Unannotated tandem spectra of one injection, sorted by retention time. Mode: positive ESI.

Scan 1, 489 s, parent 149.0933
65.038|0.065
79.053|0.559
91.053|0.081
93.069|0.159
108.043|0.099
119.995|0.061
121.027|0.186
121.100|0.090
149.094|1.000

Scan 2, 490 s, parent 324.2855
55.054|0.039
62.059|1.000
67.053|0.112
69.069|0.074
79.053|0.053
81.069|0.167
82.064|0.055
83.084|0.047
93.069|0.030
95.084|0.093
107.084|0.046
109.100|0.075
119.084|0.033
221.230|0.024
264.266|0.260
306.278|0.048
307.259|0.032
324.286|0.213

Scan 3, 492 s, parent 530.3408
55.054|0.038
57.033|0.040
57.069|0.089
69.069|0.048
79.053|0.047
81.069|0.051
85.064|0.116
91.053|0.198
105.069|0.045
111.079|0.061
127.074|0.060
133.099|1.000
149.094|0.221
153.089|0.055
171.099|0.143
189.110|0.204
337.197|0.063
485.282|0.049

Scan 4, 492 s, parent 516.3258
57.069|0.123
67.053|0.049
69.033|0.052
69.069|0.065
79.053|0.088
81.069|0.099
85.064|0.114
91.053|0.208
93.069|0.067
105.068|0.054
109.063|0.052
111.079|0.092
127.074|0.089
133.100|1.000
149.094|0.337
153.089|0.084
171.099|0.168
189.110|0.207

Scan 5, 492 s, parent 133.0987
50.961|0.012
79.053|0.016
91.053|1.000
104.061|0.102
105.069|0.233
105.927|0.018
109.091|0.015
133.100|0.381

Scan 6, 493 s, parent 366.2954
55.054|0.048
57.069|0.033
67.053|0.068
69.069|0.049
79.053|0.080
81.069|0.057
82.064|0.255
84.043|0.058
93.069|0.063
95.072|0.032
95.084|0.042
96.080|0.053
97.100|0.032
107.084|0.031
135.115|0.042
247.239|0.030
264.265|1.000
306.275|0.226

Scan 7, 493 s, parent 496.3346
57.033|0.037
57.069|0.048
60.080|0.144
70.064|0.051
71.072|0.042
71.085|0.034
81.069|0.046
86.095|0.532
95.084|0.045
98.983|0.298
104.106|0.991
124.998|0.301
155.009|0.202
173.019|0.049
184.071|1.000
229.044|0.033
478.322|0.077
496.333|0.317

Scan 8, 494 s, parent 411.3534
57.069|0.020
67.054|0.021
69.069|0.040
70.064|1.000
71.085|0.023
81.069|0.033
86.095|0.130
93.069|0.020
95.084|0.027
109.100|0.019
114.090|0.026
135.078|0.026
149.094|0.199
173.090|0.031
280.260|0.036
308.254|0.021
393.343|0.307
411.355|0.022

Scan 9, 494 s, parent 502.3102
55.054|0.041
57.069|0.098
69.033|0.041
69.069|0.051
79.053|0.069
81.069|0.063
85.027|0.045
85.064|0.124
91.053|0.192
105.068|0.049
109.063|0.050
111.079|0.095
127.074|0.080
133.099|1.000
149.094|0.274
153.089|0.084
171.099|0.179
189.110|0.169

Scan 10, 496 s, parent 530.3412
57.033|0.040
57.069|0.099
69.069|0.042
79.053|0.044
81.069|0.056
85.028|0.037
85.064|0.115
91.053|0.198
111.079|0.078
127.074|0.064
133.099|1.000
147.079|0.044
149.094|0.223
153.089|0.072
171.099|0.149
189.110|0.192
337.195|0.042
485.283|0.041

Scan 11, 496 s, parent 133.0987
89.001|0.023
91.053|1.000
103.053|0.022
104.061|0.114
105.069|0.232
133.099|0.342

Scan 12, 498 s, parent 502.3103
55.054|0.048
57.033|0.040
57.069|0.103
69.033|0.046
69.069|0.045
79.053|0.060
81.069|0.068
85.027|0.050
85.064|0.122
91.053|0.192
109.064|0.049
111.079|0.100
127.074|0.076
133.100|1.000
149.094|0.276
153.089|0.082
171.100|0.160
189.110|0.148

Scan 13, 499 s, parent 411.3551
69.069|0.077
70.064|1.000
81.069|0.111
86.095|0.095
93.069|0.044
95.084|0.127
105.068|0.038
107.084|0.055
109.100|0.069
119.084|0.060
121.100|0.044
123.115|0.036
135.115|0.036
149.094|0.253
280.260|0.036
327.074|0.067
393.343|0.342
411.359|0.046

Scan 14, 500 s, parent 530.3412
57.033|0.035
57.069|0.082
69.033|0.035
69.069|0.044
79.053|0.040
81.069|0.044
85.064|0.106
91.053|0.162
105.069|0.041
111.079|0.062
127.074|0.063
133.100|1.000
149.094|0.228
153.089|0.057
171.099|0.168
189.110|0.193
337.196|0.053
485.283|0.051

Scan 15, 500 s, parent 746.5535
57.069|0.342
69.069|0.055
71.085|0.289
73.064|0.073
83.084|0.035
85.100|0.155
87.043|0.116
89.059|1.000
99.116|0.033
117.090|0.093
133.084|0.424
177.110|0.198
183.209|0.034
221.136|0.050
271.260|0.089
315.285|0.049
729.525|0.042
746.548|0.058

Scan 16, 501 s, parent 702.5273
57.069|0.357
69.069|0.053
71.085|0.283
73.064|0.113
85.100|0.154
87.043|0.093
89.059|1.000
97.100|0.041
99.116|0.036
117.090|0.080
131.069|0.038
133.084|0.434
177.110|0.185
221.135|0.041
271.260|0.074
315.285|0.046
685.502|0.036
702.526|0.036

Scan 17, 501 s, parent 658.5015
57.069|0.374
69.069|0.037
71.085|0.331
73.064|0.102
85.100|0.193
87.043|0.076
89.059|1.000
97.100|0.045
111.116|0.036
117.090|0.066
133.084|0.582
177.110|0.214
227.234|0.038
271.258|0.110
315.286|0.050
459.274|0.047
641.479|0.081
658.500|0.037

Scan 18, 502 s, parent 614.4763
57.069|0.391
71.085|0.307
73.064|0.088
83.085|0.042
85.100|0.182
87.043|0.068
89.059|1.000
97.100|0.039
117.090|0.061
133.084|0.482
177.110|0.211
183.208|0.053
221.136|0.045
271.260|0.090
315.286|0.043
415.248|0.059
597.447|0.101
614.480|0.051

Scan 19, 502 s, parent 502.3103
55.054|0.040
57.033|0.044
57.069|0.100
69.069|0.049
79.053|0.064
81.069|0.054
85.027|0.041
85.064|0.120
91.053|0.199
93.069|0.042
109.064|0.044
111.079|0.083
127.074|0.070
133.100|1.000
149.094|0.272
153.089|0.078
171.099|0.159
189.110|0.162

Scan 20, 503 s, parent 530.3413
57.033|0.046
57.069|0.094
69.033|0.040
69.069|0.049
79.053|0.046
81.069|0.038
85.064|0.134
91.053|0.169
105.069|0.051
111.079|0.076
127.074|0.068
133.100|1.000
149.094|0.240
153.089|0.073
171.099|0.170
189.110|0.219
337.196|0.040
485.282|0.058

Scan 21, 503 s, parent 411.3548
55.054|0.039
67.053|0.043
69.069|0.058
70.064|1.000
81.069|0.133
83.085|0.031
86.095|0.161
93.069|0.033
95.084|0.081
109.100|0.035
121.100|0.049
123.115|0.040
147.114|0.030
149.094|0.325
280.261|0.044
327.073|0.058
393.342|0.341
411.357|0.039

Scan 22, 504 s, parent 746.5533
55.054|0.040
57.069|0.330
71.085|0.297
73.064|0.075
85.100|0.204
85.104|0.038
87.043|0.086
89.059|1.000
117.090|0.089
131.068|0.040
133.084|0.514
177.110|0.214
221.135|0.075
271.259|0.077
302.202|0.042
315.284|0.054
579.500|0.046
746.556|0.075

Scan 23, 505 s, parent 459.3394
55.054|0.170
67.053|0.128
69.069|0.280
70.064|0.169
71.048|0.152
72.080|0.405
81.069|0.259
83.084|0.124
86.095|0.164
95.084|0.282
109.100|0.146
118.067|0.117
136.077|0.681
145.131|0.109
149.094|0.180
165.089|1.000
205.120|0.130
441.333|0.146

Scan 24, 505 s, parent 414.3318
55.054|0.166
67.054|0.239
69.069|0.188
71.085|0.342
79.053|0.412
81.069|0.254
86.095|0.161
88.111|1.000
91.053|0.473
93.069|0.331
95.084|0.155
105.069|0.393
119.084|0.227
129.068|0.202
131.084|0.200
151.073|0.306
159.115|0.143
414.333|0.304

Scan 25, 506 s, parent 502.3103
55.054|0.044
57.069|0.106
69.069|0.045
79.053|0.066
81.069|0.067
85.027|0.047
85.064|0.118
91.053|0.222
105.069|0.052
109.064|0.045
111.079|0.088
127.074|0.080
133.100|1.000
147.078|0.044
149.094|0.269
153.089|0.086
171.099|0.179
189.110|0.174

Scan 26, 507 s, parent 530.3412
57.069|0.087
69.033|0.041
69.069|0.040
79.053|0.048
81.069|0.053
85.064|0.125
91.053|0.181
105.068|0.033
111.079|0.074
127.074|0.063
133.100|1.000
147.079|0.036
149.094|0.212
153.089|0.079
171.099|0.152
189.110|0.194
337.195|0.041
485.284|0.050

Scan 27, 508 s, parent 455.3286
67.054|0.120
69.069|0.147
70.064|0.095
72.043|0.148
79.053|0.103
81.069|0.131
86.095|0.927
91.053|0.142
93.069|0.132
95.084|0.120
98.983|0.070
115.035|0.194
119.083|0.070
128.105|0.454
145.132|0.543
155.009|0.092
165.089|0.110
455.326|1.000

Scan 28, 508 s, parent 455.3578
67.054|0.126
69.069|0.153
70.064|0.127
72.043|0.149
79.053|0.109
81.069|0.136
86.095|1.000
91.053|0.149
93.069|0.117
95.085|0.092
98.983|0.087
105.069|0.098
107.084|0.075
115.035|0.242
128.105|0.477
145.132|0.732
155.009|0.087
165.089|0.092

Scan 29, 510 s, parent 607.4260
67.054|0.085
70.064|0.216
81.069|0.116
93.069|0.083
95.084|0.104
95.941|0.047
121.099|0.061
337.163|0.060
405.206|0.054
439.347|0.050
497.548|0.055
512.288|0.063
607.425|1.000

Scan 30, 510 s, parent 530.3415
57.069|0.077
69.033|0.048
69.069|0.050
70.064|0.055
79.053|0.066
81.069|0.052
85.064|0.101
91.053|0.180
105.069|0.043
111.079|0.059
127.074|0.083
133.100|1.000
149.094|0.225
153.089|0.074
171.100|0.157
189.110|0.218
337.197|0.046
485.286|0.056

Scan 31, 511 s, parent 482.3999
57.069|0.377
69.069|0.088
70.064|0.155
71.085|0.311
73.064|0.065
85.100|0.161
86.095|0.065
89.059|1.000
97.100|0.043
98.983|0.043
104.106|0.129
133.084|0.406
177.109|0.176
271.260|0.066
283.172|0.236
310.307|0.093
328.286|0.038
465.370|0.216

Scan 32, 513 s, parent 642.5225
55.054|0.150
67.053|0.663
69.069|0.198
79.053|0.198
81.069|1.000
83.084|0.175
93.069|0.231
95.084|0.905
107.084|0.209
109.100|0.417
121.100|0.221
123.115|0.220
135.115|0.183
147.115|0.143
243.208|0.151
261.218|0.236
279.228|0.744
297.239|0.371

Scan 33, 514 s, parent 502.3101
55.054|0.046
57.033|0.042
57.069|0.106
69.033|0.042
69.069|0.055
79.053|0.067
81.069|0.065
85.027|0.041
85.064|0.099
91.053|0.209
105.069|0.045
111.079|0.087
127.074|0.072
133.100|1.000
149.094|0.287
153.089|0.068
171.099|0.153
189.110|0.176

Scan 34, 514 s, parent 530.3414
57.069|0.102
69.069|0.050
79.053|0.047
81.069|0.058
85.027|0.037
85.064|0.106
91.053|0.160
105.069|0.037
111.079|0.075
127.074|0.063
133.100|1.000
147.079|0.038
149.094|0.221
153.089|0.063
171.099|0.162
189.110|0.210
337.197|0.035
485.284|0.055

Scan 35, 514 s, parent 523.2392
57.069|0.096
58.065|0.035
67.054|0.029
70.032|0.029
70.064|0.052
71.085|0.088
81.069|0.035
83.084|0.035
89.058|0.089
95.084|0.043
98.983|0.037
201.858|0.034
210.975|0.042
224.887|0.030
270.311|0.045
298.342|0.052
306.275|0.100
523.238|1.000

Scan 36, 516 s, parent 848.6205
57.069|0.333
59.955|0.032
71.085|0.254
73.064|0.157
80.946|0.038
85.100|0.141
87.043|0.138
89.059|1.000
117.090|0.114
133.084|0.536
177.110|0.168
182.996|0.045
221.136|0.042
269.138|0.043
285.275|0.059
646.290|0.052
832.079|0.047

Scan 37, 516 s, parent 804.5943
57.069|0.357
69.069|0.038
71.085|0.262
73.064|0.131
83.084|0.040
85.100|0.130
87.043|0.127
89.059|1.000
97.100|0.047
117.090|0.097
131.068|0.045
133.084|0.527
177.110|0.200
221.136|0.062
241.251|0.035
285.275|0.095
329.301|0.056
804.591|0.048

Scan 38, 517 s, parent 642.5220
55.054|0.153
67.053|0.681
69.069|0.158
79.053|0.183
81.069|1.000
83.084|0.170
91.053|0.180
93.069|0.250
95.084|0.888
107.084|0.188
109.100|0.387
119.084|0.157
121.099|0.253
123.115|0.247
135.115|0.194
261.218|0.378
279.228|0.866
297.239|0.458

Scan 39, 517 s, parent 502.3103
55.054|0.046
57.033|0.043
57.069|0.096
69.033|0.054
69.069|0.054
79.053|0.054
81.069|0.059
85.064|0.112
91.053|0.194
109.064|0.038
111.079|0.086
127.074|0.069
133.100|1.000
147.079|0.039
149.094|0.287
153.089|0.088
171.099|0.143
189.110|0.155

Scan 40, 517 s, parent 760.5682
57.069|0.343
69.069|0.044
71.085|0.232
73.064|0.097
83.084|0.037
85.100|0.189
87.043|0.126
89.059|1.000
117.089|0.090
131.068|0.049
133.084|0.500
175.094|0.043
177.110|0.185
221.136|0.043
241.250|0.038
285.275|0.070
329.299|0.043
760.575|0.046

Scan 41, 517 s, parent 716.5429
57.069|0.340
69.069|0.041
71.085|0.273
73.064|0.076
85.100|0.191
86.095|0.046
87.043|0.069
89.059|1.000
97.100|0.062
117.090|0.098
133.084|0.508
161.115|0.044
177.110|0.235
221.135|0.054
285.275|0.085
329.301|0.053
699.513|0.059
716.544|0.072

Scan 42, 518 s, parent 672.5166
57.069|0.377
69.069|0.035
71.085|0.324
73.064|0.102
83.084|0.037
85.100|0.171
87.043|0.090
89.059|1.000
97.100|0.029
117.090|0.057
133.084|0.443
177.110|0.186
221.136|0.046
241.250|0.027
285.276|0.063
329.301|0.049
655.487|0.040
672.516|0.041

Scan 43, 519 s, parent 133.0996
91.053|1.000
104.061|0.138
105.068|0.245
133.099|0.441

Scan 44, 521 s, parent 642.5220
55.054|0.177
67.054|0.672
69.069|0.206
79.053|0.263
81.069|1.000
83.084|0.153
91.053|0.172
93.069|0.304
95.084|0.628
107.084|0.341
109.100|0.355
119.084|0.142
121.099|0.302
135.115|0.292
161.131|0.155
277.212|0.235
279.228|0.382
327.248|0.204

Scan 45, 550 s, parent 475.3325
187.099|0.018
214.123|0.046
215.130|0.124
216.139|0.033
228.139|0.123
230.155|0.028
242.154|0.112
243.160|0.083
258.186|1.000
258.213|0.034
291.117|0.016

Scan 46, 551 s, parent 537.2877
364.409|0.025
368.196|0.031
407.224|0.103
408.236|0.029
421.241|0.073
435.209|0.032
435.262|0.030
437.271|0.116
449.234|0.084
468.901|0.028
509.289|0.048
537.287|1.000

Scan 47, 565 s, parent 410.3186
67.054|0.092
69.070|0.125
81.070|0.350
93.070|0.133
95.086|0.195
107.086|0.109
109.101|0.161
121.101|0.089
122.073|0.087
123.081|0.098
123.117|0.106
135.117|0.091
150.068|0.276
151.076|1.000
189.092|0.280
191.107|0.267
206.131|0.085
410.316|0.609

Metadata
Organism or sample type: Mus musculus
Mass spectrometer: Q Exactive
Sample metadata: method: Q Exactive; material: feces; strain: C57BL/6J
Dataset: Hyperglycemic Gut Antibiotic Resilience
Tags: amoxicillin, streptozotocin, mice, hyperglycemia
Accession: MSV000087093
